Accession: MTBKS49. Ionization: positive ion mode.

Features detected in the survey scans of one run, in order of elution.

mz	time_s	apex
254.985	114	3.8e1
380.836	116	4.5e1
386.834	116	3.9e1
185.987	116	3.5e1
507.983	117	3.8e1
241.150	118	3.9e1
139.987	122	1.1e2
128.950	122	5.5e1
380.842	122	4.2e1
383.837	123	4.3e1
140.033	123	4.0e1
125.965	123	5.2e1
382.838	124	4.8e1
384.835	125	5.4e1
128.952	126	6.7e1
262.966	126	5.0e1
342.135	127	1.0e2
297.079	127	5.8e1
180.085	127	1.3e2
149.937	128	5.6e1
225.959	128	3.9e1
170.963	128	6.5e1
244.934	128	5.6e1
284.955	129	1.1e2
258.934	129	9.7e1
450.043	129	8.1e1
277.952	129	7.5e1
287.903	129	6.3e1
249.922	129	5.0e1
452.042	129	4.8e1
544.923	129	4.4e1
524.946	129	1.1e2
238.956	129	6.9e1
423.934	129	6.8e1
515.896	129	5.5e1
518.915	129	4.3e1
474.927	129	4.3e1
386.830	129	3.5e1
479.924	130	1.4e2
163.991	130	1.2e2
